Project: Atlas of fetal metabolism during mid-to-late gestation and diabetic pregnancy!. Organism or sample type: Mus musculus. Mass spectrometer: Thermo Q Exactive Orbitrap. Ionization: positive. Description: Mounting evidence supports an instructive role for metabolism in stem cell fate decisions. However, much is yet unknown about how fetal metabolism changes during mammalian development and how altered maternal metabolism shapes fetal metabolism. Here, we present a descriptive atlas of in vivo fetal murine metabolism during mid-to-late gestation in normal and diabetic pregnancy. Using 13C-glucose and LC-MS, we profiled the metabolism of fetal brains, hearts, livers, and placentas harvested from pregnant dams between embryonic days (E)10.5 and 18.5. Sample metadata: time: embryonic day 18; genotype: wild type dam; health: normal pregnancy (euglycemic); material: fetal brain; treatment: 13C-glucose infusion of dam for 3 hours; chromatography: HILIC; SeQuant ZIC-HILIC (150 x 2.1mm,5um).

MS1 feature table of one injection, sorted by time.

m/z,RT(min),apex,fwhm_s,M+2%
469.0199,13.88,5.1e3,21,-
250.1798,13.94,4.8e3,50,-
213.1231,13.94,3.9e3,57,-
87.0445,14.00,3.5e3,43,-
337.8983,14.05,1.3e5,25,-
354.9248,14.05,8.9e4,25,-
342.8537,14.05,2.9e4,28,-
364.8356,14.05,2.5e4,28,-
400.8955,14.05,1.4e4,25,-
212.0733,14.05,1.2e4,99,-
212.1144,14.05,1.0e4,61,-
386.8172,14.05,7.9e3,21,-
405.8495,14.05,7.6e3,21,-
142.0517,14.05,6.5e3,187,-
416.8719,14.05,5.6e3,18,-
245.1492,14.05,4.4e3,32,-
462.1453,14.05,4.1e3,50,-
359.8802,14.11,3.0e4,25,-
104.0825,14.11,6.7e3,113,-
173.1167,14.11,6.1e3,218,-
274.1755,14.11,5.1e3,110,-
260.9971,14.11,3.5e3,50,-
143.0483,14.18,7.6e3,228,-
195.0050,14.18,5.4e3,152,-
118.0907,14.18,4.7e3,68,-
216.1593,14.18,4.3e3,127,-
288.2526,14.18,3.9e3,36,-
249.1959,14.18,3.9e3,43,-
212.0140,14.24,5.1e4,39,-
212.0688,14.35,7.0e3,53,-
117.1388,14.35,5.1e3,145,-
113.0712,14.35,4.9e3,180,-
354.0352,14.35,4.5e3,57,-
140.9970,14.35,4.3e3,18,-
184.1332,14.35,4.3e3,50,-
112.0759,14.35,4.1e3,28,-
193.0946,14.41,5.5e4,198,-
212.0746,14.41,1.0e4,141,-
190.1437,14.41,4.9e3,21,-
261.1205,14.47,2.9e4,239,-
